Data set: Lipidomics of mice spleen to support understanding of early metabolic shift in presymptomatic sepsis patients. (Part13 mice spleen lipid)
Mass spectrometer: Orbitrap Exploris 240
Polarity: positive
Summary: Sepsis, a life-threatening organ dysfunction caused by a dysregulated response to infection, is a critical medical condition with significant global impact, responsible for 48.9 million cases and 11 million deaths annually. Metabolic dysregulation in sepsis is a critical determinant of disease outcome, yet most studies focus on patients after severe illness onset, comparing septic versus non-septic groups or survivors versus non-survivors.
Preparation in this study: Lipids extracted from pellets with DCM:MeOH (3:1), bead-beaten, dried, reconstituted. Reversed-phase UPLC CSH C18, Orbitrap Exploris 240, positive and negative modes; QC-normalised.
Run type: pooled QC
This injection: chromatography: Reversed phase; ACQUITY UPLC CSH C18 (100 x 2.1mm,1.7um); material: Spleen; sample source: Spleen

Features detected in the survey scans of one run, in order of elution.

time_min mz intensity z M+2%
10.56 963.252 3.6e6 - -
10.56 707.498 2.8e6 - -
10.57 744.553 3.8e6 1 -
10.57 227.022 8.1e5 - -
10.58 711.521 1.1e6 - -
10.59 706.496 4.0e6 - -
10.59 694.496 1.7e6 - -
10.59 1384.972 1.5e6 1 -
10.59 1363.858 1.3e6 1 -
10.61 1370.958 3.0e6 1 40
10.61 778.589 1.7e6 - -
10.61 850.251 7.1e5 - -
10.61 812.519 6.4e5 - -
10.62 1347.883 2.3e6 1 52
10.63 725.535 5.7e5 - -
10.63 818.279 5.3e5 - -
10.64 928.251 7.0e5 - -
10.64 857.146 4.5e5 - -
10.65 1050.200 3.3e5 - -
10.65 703.215 3.2e5 - -
10.66 227.450 2.1e6 - -
10.66 926.261 9.8e5 - -
10.66 1103.266 5.8e5 - -
10.67 965.258 4.6e5 - -
10.70 537.535 5.9e5 - -
10.70 950.202 5.8e5 1 59
10.70 949.198 4.7e5 - -
10.70 1195.221 3.8e5 - -
10.71 880.245 3.6e5 - -
10.73 820.622 1.2e6 1 -
10.74 1040.309 1.1e6 - -
10.74 878.246 4.6e5 - -
10.74 1044.297 4.1e5 - -
10.75 1042.303 8.2e5 - -
10.76 1012.262 1.9e6 1 93
10.76 540.535 7.7e5 1 -
10.78 744.591 7.9e5 1 -
10.89 855.150 5.9e5 1 -
10.91 822.637 2.7e6 1 13
10.92 862.251 2.0e6 1 66
10.92 774.601 1.9e6 - -
10.92 662.572 4.9e5 1 -
10.93 639.496 1.2e6 - -
10.93 742.573 8.1e5 1 -
10.93 1106.170 7.4e5 - -
10.93 910.217 5.6e5 1 68
10.93 817.193 5.2e5 1 59
10.93 876.267 4.5e5 - -
10.93 877.268 4.3e5 - -
10.93 857.149 3.9e5 1 -
10.94 634.541 1.7e6 1 -
10.96 655.470 1.0e6 1 14
10.96 775.604 9.4e5 - -
10.96 766.536 7.4e5 1 -
10.97 640.500 4.6e5 1 -
10.98 836.617 9.9e5 1 -
10.98 1132.201 3.7e5 - -
10.99 1105.171 8.3e5 - -
10.99 1104.171 6.8e5 - -
11.00 734.570 1.7e6 1 -
11.00 794.607 1.1e6 1 -
11.00 759.572 3.2e5 - -
11.01 1107.170 4.7e5 1 26
11.01 1160.232 3.9e5 1 92
11.01 771.571 3.8e5 - -
11.01 1133.201 3.6e5 1 -
11.01 834.599 3.5e5 1 -
11.02 754.565 1.7e6 - -
11.03 878.245 1.7e6 1 68
11.03 774.541 7.2e5 1 -
11.07 755.569 3.4e5 - -
11.08 782.568 5.6e5 1 45
11.08 758.572 5.4e5 - -
11.08 798.541 5.0e5 1 14
11.09 768.589 1.1e6 1 -
11.13 670.188 2.1e6 1 50
11.13 774.253 2.0e6 - -
11.13 775.254 1.6e6 1 37
11.16 968.206 2.0e6 1 85
11.17 800.617 4.1e5 - -
11.20 1072.234 1.9e6 1 94
11.20 1086.250 7.3e5 1 85
11.21 1100.266 2.1e6 1 95
11.26 825.619 5.7e5 1 -
11.28 838.632 1.7e6 1 -
11.30 824.616 1.1e6 - -
11.30 1148.306 5.0e5 1 -
11.31 778.573 1.7e6 - -
11.34 851.253 5.3e5 1 38
11.35 1222.325 4.3e5 1 -
11.39 779.578 9.5e5 - -
11.43 862.251 1.9e6 1 69
11.44 855.149 1.6e6 1 65
11.44 715.288 1.0e6 1 15
11.44 817.193 9.5e5 - -
11.44 818.194 8.2e5 - -
11.45 819.193 7.8e5 1 26
11.45 876.267 4.1e5 1 80
11.53 1058.256 7.7e5 1 105
11.54 772.622 2.3e6 1 13
11.57 754.575 1.3e6 1 14
11.61 984.237 2.2e6 1 91
11.61 864.648 4.0e5 1 -
11.66 774.253 2.0e6 1 55
11.67 822.637 8.1e5 1 15
11.73 663.454 2.0e6 1 11
11.73 1100.266 1.5e6 1 99
11.73 1104.174 3.3e5 1 95
11.74 702.544 2.4e6 1 11
11.74 722.529 6.6e5 1 44
11.74 1149.307 3.2e5 1 65
11.75 800.617 8.9e5 1 -
11.76 1088.248 4.1e5 1 46
11.78 794.569 1.5e6 1 -
11.78 1072.234 1.4e6 1 89
11.78 708.512 1.3e6 1 -
11.80 780.590 7.0e5 1 -
11.82 1086.249 4.7e5 1 -
11.84 770.570 2.5e6 1 15
11.84 1050.207 3.4e5 1 -
11.94 1134.254 7.4e5 1 -
11.95 1190.316 5.7e5 1 -
11.98 774.540 1.1e6 1 14
11.98 796.524 3.5e5 1 -
11.99 1132.330 4.3e5 1 94
11.99 790.508 3.6e5 - -
12.01 1077.271 4.2e5 1 65
12.03 1076.274 3.8e5 - -
12.04 788.269 1.2e6 1 56
12.05 772.621 1.7e6 1 -
12.07 785.653 1.5e6 1 15
12.07 728.230 5.7e5 - -
12.07 729.230 4.4e5 1 -
12.09 1040.298 1.2e6 - -
12.09 1044.297 3.5e5 1 -
12.11 704.559 5.2e5 1 15
12.11 728.559 5.0e5 - -
12.12 950.201 3.9e5 1 45
12.13 778.575 2.4e6 1 -
12.13 1026.281 1.4e6 1 97
12.13 1041.298 1.3e6 1 48
12.13 991.183 4.5e5 1 43
12.13 848.653 3.8e5 1 -
12.13 990.189 3.8e5 - -
12.13 864.648 3.6e5 - -
12.14 1005.167 1.3e6 1 90
12.14 782.570 5.7e5 1 -
12.14 949.200 3.6e5 - -
12.18 936.270 3.7e5 1 79
12.18 965.302 3.3e5 - -
12.19 908.239 3.6e6 1 78
12.19 964.301 3.3e5 - -
12.20 913.237 3.8e5 - -
12.21 1100.266 1.7e6 1 96
12.21 1104.263 6.1e5 - -
12.21 1086.249 4.6e5 - -
12.23 1072.234 1.2e6 1 87
12.23 784.582 5.7e5 1 -
12.23 1088.249 4.5e5 1 -
12.26 1105.264 3.4e5 - -
12.27 1103.266 1.1e6 - -
12.27 1087.250 4.2e5 - -
12.28 740.266 1.2e6 - -
12.29 610.221 1.4e6 - -
12.30 612.219 5.9e5 1 19
12.30 1162.285 4.5e5 - -
12.31 1134.254 1.6e6 1 -
12.31 741.266 9.3e5 1 36
12.31 1163.286 5.5e5 1 61
12.32 611.221 7.9e5 - -
12.32 1190.316 7.9e5 1 106
12.42 834.260 5.6e5 1 67
12.48 1011.326 4.6e5 - -
12.51 669.264 1.9e6 - -
12.51 938.284 9.3e5 - -
12.52 755.579 1.1e6 - -
12.52 940.283 8.6e5 1 35
12.52 1010.325 5.4e5 - -
12.52 1012.326 4.8e5 - -
12.52 285.010 3.6e5 - -
12.53 951.359 1.7e6 - -
12.53 670.263 1.3e6 1 19
12.53 937.345 6.6e5 - -
12.54 919.310 8.0e5 - -
12.54 299.062 7.4e5 - -
12.54 639.496 4.3e5 1 -
12.54 655.470 3.2e5 - -
12.56 668.263 3.1e6 - -
12.56 923.330 3.0e6 1 25
12.56 934.343 2.0e6 1 63
12.56 815.213 1.3e6 1 61
12.56 728.559 1.2e6 1 -
12.56 933.324 9.7e5 - -
12.56 939.285 9.1e5 - -
12.56 833.652 7.3e5 1 -
12.56 634.542 7.0e5 - -
12.56 894.389 5.6e5 - -
12.56 268.978 4.6e5 - -
12.56 756.582 3.8e5 - -
12.56 894.446 3.6e5 - -
12.57 754.575 2.7e6 - -
12.57 1100.266 1.7e6 - -
12.57 1102.266 1.6e6 1 50
12.57 952.359 8.5e5 - -
12.57 810.598 7.2e5 1 -
12.57 203.086 5.2e5 - -
12.57 906.315 4.4e5 1 60
12.57 894.148 3.3e5 - -
12.57 938.342 3.2e5 1 -
12.58 948.361 4.4e6 1 69
12.58 202.078 2.6e6 - -
12.58 1072.234 7.2e5 - -
12.58 359.028 6.1e5 - -
12.58 1088.251 4.5e5 - -
12.59 355.070 1.1e6 1 21
12.59 1073.238 7.8e5 1 73
12.59 445.120 3.5e5 - -
12.60 892.207 8.9e5 - -
12.61 1101.267 1.7e6 - -
12.61 894.204 8.0e5 - -
12.61 203.081 3.5e5 - -
12.61 953.359 3.3e5 - -
12.63 785.654 1.2e6 1 16
12.63 914.232 9.4e5 1 38
12.63 1086.248 3.8e5 1 -
12.63 1105.266 3.8e5 1 -
12.66 964.301 2.9e6 1 82
12.68 780.590 5.7e5 1 -
12.68 936.271 5.0e5 1 -
12.76 990.188 5.4e5 - -
12.79 1027.284 2.1e6 1 58
12.79 1009.165 4.8e5 - -
12.80 989.240 2.6e6 1 8
12.80 991.184 7.2e5 - -
12.81 1016.266 1.6e6 - -
12.81 1011.253 5.0e5 - -
12.83 741.195 2.8e6 1 58
12.83 818.279 2.7e6 1 60
12.83 718.295 4.0e5 - -
12.84 1010.253 5.1e5 - -
12.84 1046.295 4.7e5 - -
12.85 818.565 4.9e5 1 -
12.90 660.553 3.8e5 1 -
12.95 566.551 1.2e6 1 -
12.96 548.540 6.5e5 1 -
12.96 668.263 5.6e5 1 36
12.97 588.533 5.1e5 1 -
12.97 639.640 3.8e5 - -
13.02 864.648 1.3e6 1 18
13.03 838.633 1.0e6 1 -
13.04 1010.326 3.8e5 - -
13.06 1005.167 2.0e6 1 94
13.06 991.186 1.6e6 1 40
13.06 989.187 1.2e6 - -
13.06 970.209 7.9e5 1 32
13.06 878.161 4.6e5 1 43
13.06 877.161 4.2e5 - -
13.07 814.632 3.3e6 1 18
13.07 1026.283 3.0e6 1 81
13.07 990.191 1.6e6 - -
13.07 967.211 1.4e6 - -
13.07 730.575 5.3e5 1 -
13.07 1065.134 3.9e5 - -
13.07 1011.326 3.9e5 1 60
13.08 1072.234 1.6e6 1 102
13.08 1049.210 9.5e5 1 -
13.08 1066.134 4.8e5 1 56
13.09 1087.250 9.1e5 - -
13.09 1086.250 8.2e5 - -
13.09 720.555 5.4e5 1 -
13.09 1149.308 4.5e5 1 65
13.09 1051.153 4.5e5 1 40
13.09 1050.157 4.1e5 - -
13.09 1148.310 3.9e5 - -
13.10 908.239 3.2e6 - -
13.10 909.240 3.0e6 1 49
13.10 1090.246 3.5e5 1 -
13.12 1119.224 6.9e5 1 57
13.12 681.484 4.5e5 - -
13.12 772.566 4.0e5 - -
13.12 822.601 3.8e5 - -
13.13 708.512 1.4e6 1 -
13.13 1162.290 1.2e6 1 103
13.13 1254.188 1.0e6 1 -
13.13 1058.257 1.0e6 - -
13.13 638.572 8.8e5 1 -
13.13 1061.256 6.6e5 1 32
13.13 1118.224 5.8e5 - -
13.13 1176.296 5.0e5 - -
13.13 1283.216 3.6e5 1 -
13.13 1222.252 3.5e5 - -
13.14 615.496 3.9e6 1 9
13.14 631.470 2.4e6 1 11
13.14 834.258 1.7e6 - -
13.14 835.258 1.5e6 1 49
13.14 802.284 1.3e6 - -
13.14 1311.251 1.3e6 1 91
13.14 1178.296 5.6e5 1 -
13.14 953.265 5.3e5 1 -
13.14 966.316 5.3e5 - -
13.14 1195.313 4.5e5 1 -
13.14 743.546 4.3e5 - -
13.14 652.588 3.9e5 - -
13.14 1222.324 3.9e5 - -
13.15 651.146 2.2e6 1 54
13.15 680.480 1.5e6 - -
13.15 795.183 1.0e6 - -
13.15 664.458 7.1e5 - -
13.15 870.311 5.7e5 - -
13.15 300.145 4.9e5 - -
13.15 672.175 4.3e5 - -
13.15 764.573 3.8e5 - -
13.16 824.652 2.8e6 1 -
13.16 1059.257 1.2e6 - -
13.18 371.101 2.1e6 - -
13.18 1098.318 1.8e6 - -
13.18 776.570 1.6e6 - -
13.19 1099.320 4.3e6 - -
13.19 1073.113 3.9e6 - -
13.19 429.089 3.4e6 - -
13.19 268.082 2.3e6 - -
13.19 268.581 2.2e6 - -
13.19 840.649 2.2e6 1 -
13.19 225.043 2.0e6 - -
13.19 344.976 1.7e6 - -
13.19 308.026 1.7e6 - -
13.19 300.062 1.6e6 - -
13.19 268.831 1.6e6 - -
13.19 890.661 1.4e6 - -
13.19 415.037 1.3e6 - -
13.20 1137.255 4.4e6 1 43
13.20 285.010 3.5e6 - -
13.20 1086.323 3.1e6 1 102
13.20 1057.285 2.7e6 - -
13.20 796.584 2.5e6 - -
13.20 268.332 2.0e6 - -
13.20 445.120 1.8e6 - -
13.20 794.586 1.3e6 - -
13.20 825.608 1.0e6 - -
13.20 227.022 9.6e5 - -
13.20 763.564 9.6e5 - -
13.21 1192.317 2.2e6 - -
13.21 756.635 1.6e6 - -
13.21 761.559 1.1e6 - -
13.22 1026.283 4.1e6 1 -
13.22 1029.282 2.0e6 - -
13.22 840.115 1.7e6 - -
13.22 774.568 1.4e6 - -
13.22 786.579 1.2e6 - -
13.23 876.303 2.3e6 1 59
13.23 768.552 1.5e6 - -
13.23 803.589 1.4e6 - -
13.23 750.554 1.3e6 - -
13.23 806.848 8.4e5 - -
13.23 799.714 8.2e5 - -
13.23 808.594 8.0e5 - -
13.23 741.547 7.5e5 - -
13.23 792.710 5.6e5 - -
13.25 657.486 3.9e6 1 -
13.25 624.237 3.2e6 - -
13.25 625.237 2.2e6 1 -
13.25 834.258 2.1e6 - -
13.25 835.257 1.9e6 1 -
13.25 810.599 1.3e6 - -
13.25 832.611 1.2e6 - -
13.25 819.726 1.2e6 - -
13.25 788.577 1.1e6 - -
13.25 807.095 9.1e5 - -
13.25 808.845 7.3e5 - -
13.25 879.157 6.2e5 - -
13.25 482.405 6.1e5 - -
13.25 724.535 5.0e5 - -
13.26 618.582 1.3e6 - -
13.26 783.452 7.9e5 - -
13.26 805.592 7.0e5 - -
13.26 832.489 6.8e5 - -
13.26 821.479 6.0e5 - -
13.26 805.215 5.6e5 - -
13.26 1010.325 5.6e5 - -
13.26 745.107 4.9e5 - -
13.27 1161.230 1.0e6 - -
13.27 814.595 8.9e5 - -
13.27 751.556 8.8e5 - -
13.27 792.459 8.7e5 - -
13.27 796.087 8.0e5 - -
13.27 753.558 7.7e5 - -
13.27 816.099 7.5e5 - -
13.27 1105.173 6.1e5 1 -
13.27 779.129 5.3e5 - -
13.27 828.859 5.2e5 - -
13.27 835.991 5.1e5 - -
13.27 916.286 4.1e5 - -
13.28 799.669 2.7e6 1 -
13.28 780.591 2.6e6 1 -
13.28 766.235 7.5e5 3 -
13.28 1236.261 7.3e5 - -
13.28 828.734 6.8e5 - -
13.28 771.125 6.5e5 - -
13.28 817.976 6.3e5 - -
13.28 888.652 4.3e5 - -
